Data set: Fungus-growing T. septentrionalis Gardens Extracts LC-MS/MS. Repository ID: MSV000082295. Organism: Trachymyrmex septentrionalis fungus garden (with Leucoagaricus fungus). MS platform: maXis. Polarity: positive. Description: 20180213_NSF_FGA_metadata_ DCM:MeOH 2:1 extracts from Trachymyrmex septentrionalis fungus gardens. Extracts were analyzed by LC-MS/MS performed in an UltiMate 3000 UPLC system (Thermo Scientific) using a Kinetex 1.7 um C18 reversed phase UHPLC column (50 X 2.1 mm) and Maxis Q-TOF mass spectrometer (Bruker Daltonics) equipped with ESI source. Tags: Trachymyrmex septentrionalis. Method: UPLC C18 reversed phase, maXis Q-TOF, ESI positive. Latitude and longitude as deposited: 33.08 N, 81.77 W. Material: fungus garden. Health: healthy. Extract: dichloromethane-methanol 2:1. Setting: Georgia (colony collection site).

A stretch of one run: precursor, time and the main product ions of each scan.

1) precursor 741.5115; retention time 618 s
strong (>30%): 599.495 741.509
medium (5-30%): 121.096 163.151 179.148 263.229 379.327 483.390 538.446 600.513

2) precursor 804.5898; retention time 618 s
strong (>30%): 146.983 804.589
medium (5-30%): 107.965 133.103 147.027 318.225 378.316 619.462 621.502 692.470

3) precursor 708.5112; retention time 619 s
strong (>30%): 495.266 551.326 552.332 607.390 608.396 663.457 664.467
medium (5-30%): 439.199 440.210 496.270

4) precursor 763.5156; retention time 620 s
strong (>30%): 101.069
medium (5-30%): 120.963 184.076 356.146 439.222 599.502 607.400 621.490 664.312 719.442

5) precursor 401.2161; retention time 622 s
strong (>30%): 352.679 353.174 353.674 354.172
medium (5-30%): 106.075 230.058 247.100 248.067 344.666 354.678

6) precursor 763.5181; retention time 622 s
strong (>30%): 101.069
medium (5-30%): 98.071 102.076 495.267 551.305 599.517 608.267 621.479 663.525 664.311

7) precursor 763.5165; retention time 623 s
strong (>30%): 101.069
medium (5-30%): 98.090 102.073 164.005 599.494 604.449 621.469 621.507 622.493 719.491

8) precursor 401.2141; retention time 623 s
strong (>30%): 352.681 353.683
medium (5-30%): 126.966 218.095 264.116 306.976 328.998 340.172 340.984 353.179

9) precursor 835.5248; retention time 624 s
strong (>30%): 173.076
medium (5-30%): 223.060 227.019 236.026 299.072 355.067 439.223 685.428 832.505 833.513

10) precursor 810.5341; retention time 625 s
strong (>30%): 236.025 685.433
medium (5-30%): 190.042 311.088 495.257 575.494 665.344 666.328 686.427 810.528

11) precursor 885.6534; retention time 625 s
strong (>30%): 885.659
medium (5-30%): 149.094 218.092 219.107 310.208 367.189 520.336 680.949 717.455 815.054

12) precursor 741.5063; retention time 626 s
strong (>30%): 741.509
medium (5-30%): 599.503 600.504
weak (<5%): 219.270 554.372 587.431 667.768 685.431 700.495 739.492

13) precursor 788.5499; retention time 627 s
strong (>30%): 124.087 125.079 495.260 575.514 786.501
medium (5-30%): 126.081 184.075 576.515 785.994 786.553

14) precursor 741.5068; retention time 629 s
strong (>30%): 741.502
weak (<5%): 303.233 350.228 511.163 575.497 599.509 601.499 685.430 737.558 738.259

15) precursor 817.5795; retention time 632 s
strong (>30%): 121.099 158.959 286.858 417.220 593.420 598.983 605.555 607.000 705.457 815.546

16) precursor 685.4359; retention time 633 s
strong (>30%): 615.499 685.438
medium (5-30%): 616.502
weak (<5%): 220.941 309.295 451.196 467.805 616.065 622.993 647.022

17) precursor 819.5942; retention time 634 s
strong (>30%): 817.573 819.598
medium (5-30%): 236.164 309.135 650.562 705.471 707.452 707.498 783.865 816.019

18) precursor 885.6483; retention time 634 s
strong (>30%): 885.647
medium (5-30%): 120.999 139.074 158.964 226.943 293.247 392.254 432.962 820.609 860.935

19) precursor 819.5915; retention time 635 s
strong (>30%): 817.575 819.584
medium (5-30%): 291.124 563.454 683.986 705.444 706.455 707.491 708.475 802.900

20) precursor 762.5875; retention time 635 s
strong (>30%): 762.583
medium (5-30%): 101.073 383.230 494.332 599.511 605.457 606.478 621.484 650.480 759.482

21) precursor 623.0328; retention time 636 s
strong (>30%): 393.968 477.984 540.001 558.000 623.032
medium (5-30%): 331.952 413.974 415.973 455.975 541.019

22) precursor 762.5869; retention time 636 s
strong (>30%): 494.333 762.584
medium (5-30%): 164.008 392.277 492.336 606.444 606.484 607.470 650.458 651.451

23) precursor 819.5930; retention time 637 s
strong (>30%): 819.602
medium (5-30%): 225.039 239.063 242.030 277.145 489.691 706.482 707.490 815.081 817.554

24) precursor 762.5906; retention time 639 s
strong (>30%): 606.464 762.587
medium (5-30%): 120.968 448.344 449.351 494.341 607.494 650.467 652.468 719.454

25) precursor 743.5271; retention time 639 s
strong (>30%): 743.521
medium (5-30%): 119.955 190.994 204.177 224.035 277.023 577.215 599.504 603.922 741.506

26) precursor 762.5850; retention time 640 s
strong (>30%): 762.590
medium (5-30%): 145.997 336.217 448.348 494.350 495.354 606.468 621.480 650.450 761.043

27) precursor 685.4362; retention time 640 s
strong (>30%): 615.508
medium (5-30%): 175.123 313.280 449.991 465.310 491.981 539.297 616.512 617.537 621.452

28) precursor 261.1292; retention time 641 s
strong (>30%): 261.131
medium (5-30%): 117.958 135.093 159.072 167.068 174.854 220.867
weak (<5%): 150.094 166.107

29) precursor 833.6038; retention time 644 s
strong (>30%): 355.064 831.595 833.606
medium (5-30%): 173.196 217.100 220.138 221.076 239.090 299.059 428.942

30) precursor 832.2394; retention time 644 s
strong (>30%): 156.051 167.056 217.065 221.085 267.086 282.052 299.056 355.064 356.066 415.032
